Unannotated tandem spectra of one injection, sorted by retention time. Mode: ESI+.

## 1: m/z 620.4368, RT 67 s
254.248 (3), 277.217 (4), 371.057 (9), 494.326 (11), 555.170 (14), 603.409 (16), 614.185 (100), 620.437 (88)

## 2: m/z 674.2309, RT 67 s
555.169 (6), 557.164 (4), 603.414 (10), 614.182 (75), 616.178 (100), 620.438 (48), 674.226 (33)

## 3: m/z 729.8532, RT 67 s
172.976 (6), 282.943 (4), 392.915 (4), 394.912 (5), 557.168 (7), 614.182 (50), 616.177 (100), 620.437 (18), 674.231 (20), 712.826 (41), 729.854 (7)

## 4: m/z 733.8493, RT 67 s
172.977 (16), 174.973 (4), 282.947 (6), 284.943 (7), 392.916 (5), 394.912 (8), 396.909 (6), 614.180 (25), 616.177 (100), 620.440 (8), 656.167 (4), 674.230 (20), 676.225 (3), 712.827 (47), 716.820 (58), 729.420 (6), 729.852 (5), 733.851 (10)

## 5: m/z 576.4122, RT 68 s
184.074 (61), 277.215 (5), 447.257 (4), 550.330 (5), 559.382 (22), 568.340 (100), 576.410 (70)

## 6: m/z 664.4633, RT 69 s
498.149 (7), 557.165 (42), 616.178 (100), 647.435 (4), 664.464 (28)

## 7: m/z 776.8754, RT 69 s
498.149 (6), 498.170 (3), 557.165 (31), 616.177 (100), 647.437 (13), 664.461 (65), 774.870 (16), 776.873 (5)

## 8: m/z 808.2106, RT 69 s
557.163 (7), 614.182 (86), 616.176 (27), 647.432 (3), 664.460 (18), 774.877 (3), 808.212 (100)

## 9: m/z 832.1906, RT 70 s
557.163 (4), 616.177 (95), 632.171 (27), 638.162 (8), 656.170 (10), 808.831 (9), 810.211 (17), 826.202 (22), 832.187 (100)

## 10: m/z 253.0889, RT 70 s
59.064 (52), 116.968 (33), 195.036 (100), 253.089 (8)

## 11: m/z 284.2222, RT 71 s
116.034 (3), 149.023 (100), 195.036 (12), 201.047 (4), 205.086 (9), 253.089 (3), 279.097 (7), 279.159 (9), 284.223 (42)

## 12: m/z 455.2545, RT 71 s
59.064 (56), 157.101 (4), 173.100 (3), 207.100 (11), 208.108 (10), 240.237 (6), 263.130 (13), 264.133 (21), 284.224 (44), 300.990 (4), 301.141 (4), 397.077 (3), 398.204 (90), 398.327 (100), 455.254 (26)

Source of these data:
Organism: Mus musculus
Treatment: control diet (maternal)
Method: QTOF positive mode
Time: 10.4 months of age
Material: plasma
Study: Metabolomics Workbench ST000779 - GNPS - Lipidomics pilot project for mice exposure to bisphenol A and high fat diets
